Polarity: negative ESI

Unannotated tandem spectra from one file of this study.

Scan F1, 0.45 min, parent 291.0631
# large (10-100%)
151.882, 155.025, 155.161, 217.847, 270.102, 270.802

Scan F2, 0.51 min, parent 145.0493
# large (10-100%)
67.923, 83.049, 100.952, 101.060, 145.049

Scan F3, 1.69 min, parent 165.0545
# large (10-100%)
96.959, 136.931, 150.031
# small (0-10%)
78.957, 93.033, 96.968, 108.936, 121.028, 122.036, 165.054

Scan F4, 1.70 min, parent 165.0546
# large (10-100%)
96.958, 108.936, 122.036, 136.931, 150.031
# small (0-10%)
61.987, 78.958, 93.033, 96.968, 121.028

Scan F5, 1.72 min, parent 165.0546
# large (10-100%)
122.036, 136.931, 150.031
# small (0-10%)
78.957, 93.033, 96.959, 96.968, 108.936

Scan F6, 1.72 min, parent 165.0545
# large (10-100%)
136.931, 150.031, 165.054
# small (0-10%)
93.033, 96.959, 96.968, 121.028

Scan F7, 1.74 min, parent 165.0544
# large (10-100%)
136.931, 150.031
# small (0-10%)
78.957, 93.033, 96.959, 96.968, 108.936, 121.028, 122.036, 165.054

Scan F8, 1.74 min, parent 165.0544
# large (10-100%)
122.036, 136.931, 150.031
# small (0-10%)
78.958, 93.033, 96.959, 96.968, 108.936

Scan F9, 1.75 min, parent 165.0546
# large (10-100%)
136.931, 150.031, 165.055
# small (0-10%)
93.033, 96.959, 96.968, 121.028

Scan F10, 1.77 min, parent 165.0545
# large (10-100%)
136.931, 150.031, 165.054
# small (0-10%)
93.033, 96.959, 96.968, 121.028

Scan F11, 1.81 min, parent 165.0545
# large (10-100%)
136.931, 150.031
# small (0-10%)
78.958, 93.033, 96.959, 96.968, 108.935, 121.028, 122.036, 150.002, 165.054

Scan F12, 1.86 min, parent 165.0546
# large (10-100%)
96.959, 136.931, 150.031, 165.055
# small (0-10%)
78.958, 93.033, 96.968, 121.028, 150.051

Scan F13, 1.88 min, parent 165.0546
# large (10-100%)
136.931, 150.031
# small (0-10%)
78.958, 93.033, 96.959, 96.968, 108.936, 122.036, 151.035, 165.055

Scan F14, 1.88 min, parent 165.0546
# large (10-100%)
96.959, 108.936, 122.036, 136.931, 150.031
# small (0-10%)
78.958, 93.033, 96.968, 157.118

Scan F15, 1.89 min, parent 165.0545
# large (10-100%)
96.959, 136.931, 150.031, 165.054
# small (0-10%)
78.958, 93.033, 96.968, 121.028

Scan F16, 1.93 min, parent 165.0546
# large (10-100%)
96.959, 136.931, 150.031
# small (0-10%)
78.958, 93.033, 96.968, 108.936, 121.028, 122.036, 165.055

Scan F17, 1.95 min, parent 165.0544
# large (10-100%)
93.033, 96.959, 108.936, 122.036, 136.931, 150.031
# small (0-10%)
76.923, 78.958, 87.104, 96.968, 108.020, 113.968

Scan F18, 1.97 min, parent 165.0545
# large (10-100%)
96.959, 136.931, 150.031
# small (0-10%)
78.958, 93.033, 96.968, 108.936, 121.028, 165.054

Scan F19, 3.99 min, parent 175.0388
# large (10-100%)
131.049, 146.960, 175.039
# small (0-10%)
103.054, 118.965, 131.024, 132.052

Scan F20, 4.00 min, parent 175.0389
# large (10-100%)
131.049, 146.960
# small (0-10%)
103.054, 118.965, 131.073, 132.052, 147.044, 175.039

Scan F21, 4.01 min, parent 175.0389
# large (10-100%)
118.965, 131.049
# small (0-10%)
103.054, 130.042, 146.960, 147.044, 175.039

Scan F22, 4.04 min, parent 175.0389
# large (10-100%)
131.049
# small (0-10%)
103.054, 118.965, 131.025, 131.079, 146.960, 175.039

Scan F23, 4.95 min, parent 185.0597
# large (10-100%)
141.070
# small (0-10%)
142.073, 185.060

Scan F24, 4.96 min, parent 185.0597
# large (10-100%)
141.070
# small (0-10%)
108.915, 140.898, 156.954, 185.060

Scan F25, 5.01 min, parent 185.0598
# large (10-100%)
141.070, 156.954
# small (0-10%)
63.961, 84.058, 116.927, 140.959, 185.061

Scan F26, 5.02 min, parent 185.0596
# large (10-100%)
141.070
# small (0-10%)
156.953, 185.060

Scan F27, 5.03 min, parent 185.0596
# large (10-100%)
141.070
# small (0-10%)
116.927, 136.922, 140.866, 140.898, 140.959, 146.895, 156.894, 157.128, 185.059

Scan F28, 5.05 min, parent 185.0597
# large (10-100%)
141.070
# small (0-10%)
105.981, 140.866, 140.898, 140.959, 142.003, 156.954

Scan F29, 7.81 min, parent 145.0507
# large (10-100%)
98.047, 100.932, 102.953, 115.919, 116.969, 118.040, 145.050
